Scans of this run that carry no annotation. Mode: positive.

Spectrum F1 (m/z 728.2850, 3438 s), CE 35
301.252  5 / 419.299  100 / 420.380  24 / 581.337  11 / 582.272  4 / 599.172  8 / 600.322  2 / 610.355  7 / 611.410  2 / 653.356  2

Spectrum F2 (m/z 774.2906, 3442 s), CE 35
271.171  7 / 274.225  2 / 433.139  3 / 591.264  3 / 595.295  14 / 609.321  7 / 613.336  10 / 627.227  27 / 638.310  5 / 645.352  11 /
699.382  7 / 723.817  3 / 724.461  24 / 738.385  6 / 742.275  100 / 755.769  7 / 756.472  51

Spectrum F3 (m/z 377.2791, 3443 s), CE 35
237.122  2 / 300.343  3 / 305.269  100 / 342.353  5 / 359.372  23 / 360.333  5

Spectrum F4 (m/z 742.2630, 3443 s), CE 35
341.284  2 / 433.254  10 / 445.276  3 / 510.214  6 / 572.292  7 / 577.311  6 / 594.896  9 / 595.504  42 / 613.254  50 / 649.139  4 /
667.429  18 / 706.408  3 / 723.611  9 / 724.322  100

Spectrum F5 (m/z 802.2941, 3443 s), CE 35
274.113  6 / 277.146  7 / 343.190  8 / 361.170  5 / 379.172  37 / 380.247  4 / 439.259  4 / 457.275  10 / 490.245  22 / 491.265  4 /
508.220  40 / 509.325  6 / 551.293  2 / 552.353  4 / 580.285  15 / 598.159  2 / 627.438  7 / 637.347  8 / 638.358  3 / 655.355  80 /
656.394  12 / 673.326  39 / 674.449  5 / 727.354  5 / 740.398  4 / 766.471  3 / 784.401  100 / 785.392  17

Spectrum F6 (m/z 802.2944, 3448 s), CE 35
277.274  9 / 314.166  2 / 343.230  9 / 379.198  7 / 439.312  2 / 440.285  3 / 457.234  16 / 508.330  6 / 551.265  5 / 552.271  5 /
563.350  3 / 580.252  21 / 586.369  3 / 626.528  2 / 627.396  12 / 637.367  10 / 638.535  2 / 654.372  10 / 655.338  91 / 672.740  4 /
673.442  14 / 709.530  3 / 727.223  3 / 783.594  11 / 784.391  100

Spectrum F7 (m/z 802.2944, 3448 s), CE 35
277.124  8 / 343.216  10 / 379.144  7 / 440.229  3 / 457.266  14 / 458.377  2 / 472.204  3 / 490.295  2 / 508.197  4 / 551.382  5 /
552.336  4 / 562.364  3 / 580.278  19 / 581.304  4 / 586.262  3 / 627.391  12 / 637.350  10 / 638.358  4 / 655.342  100 / 656.340  16 /
673.244  22 / 674.418  4 / 709.334  4 / 727.347  2 / 740.337  4 / 784.386  94 / 785.398  22

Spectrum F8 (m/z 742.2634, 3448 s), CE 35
433.241  10 / 445.253  3 / 492.207  2 / 510.356  2 / 572.219  7 / 577.376  9 / 595.327  48 / 613.277  37 / 649.360  5 / 667.341  15 /
724.290  100

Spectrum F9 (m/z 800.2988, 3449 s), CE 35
275.230  5 / 277.171  4 / 314.152  3 / 343.166  7 / 377.116  2 / 379.221  3 / 438.153  2 / 455.333  13 / 505.313  2 / 532.360  2 /
549.292  4 / 550.356  4 / 560.438  2 / 561.400  3 / 578.392  21 / 584.373  2 / 596.317  3 / 625.378  11 / 635.355  9 / 653.320  100 /
670.618  4 / 671.401  22 / 707.496  3 / 724.391  2 / 725.425  4 / 738.472  4 / 781.664  11 / 782.412  79

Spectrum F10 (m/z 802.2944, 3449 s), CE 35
277.146  5 / 278.230  5 / 343.282  5 / 344.313  3 / 379.198  3 / 440.287  2 / 457.273  7 / 458.295  9 / 509.302  2 / 552.344  4 /
553.416  4 / 563.418  2 / 580.323  5 / 581.333  16 / 627.460  4 / 628.420  10 / 638.381  8 / 655.338  18 / 656.382  91 / 657.306  5 /
673.487  5 / 674.356  18 / 710.374  3 / 728.431  2 / 741.514  3 / 785.379  100 / 786.409  7

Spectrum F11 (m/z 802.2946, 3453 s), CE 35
277.201  10 / 311.167  3 / 343.192  8 / 379.263  3 / 440.205  4 / 457.293  16 / 551.279  6 / 552.307  5 / 562.345  4 / 580.334  19 /
627.373  14 / 637.344  10 / 655.317  100 / 672.483  2 / 673.357  18 / 709.414  3 / 740.501  3 / 766.431  2 / 784.323  97

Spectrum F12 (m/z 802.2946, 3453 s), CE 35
277.189  10 / 343.204  9 / 379.176  5 / 440.270  3 / 457.300  17 / 458.252  3 / 508.294  2 / 534.344  2 / 551.323  5 / 552.304  5 /
562.398  2 / 563.374  2 / 580.316  20 / 581.378  6 / 586.249  3 / 627.422  12 / 628.333  3 / 637.374  10 / 638.409  5 / 655.348  100 /
656.345  32 / 673.300  22 / 674.354  5 / 709.326  3 / 727.220  3 / 740.388  2 / 784.368  86 / 785.395  37

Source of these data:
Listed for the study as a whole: Petroselinum crispum, blank sample
Mass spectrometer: LTQ-FT (Thermo Fisher Scientific)
Sample: organism: Petroselinum crispum; tissue: root; cultivar: Paramount; treatment: cultivation shelf grown, 34S labeled
Title: LC-MS analysis of parsley
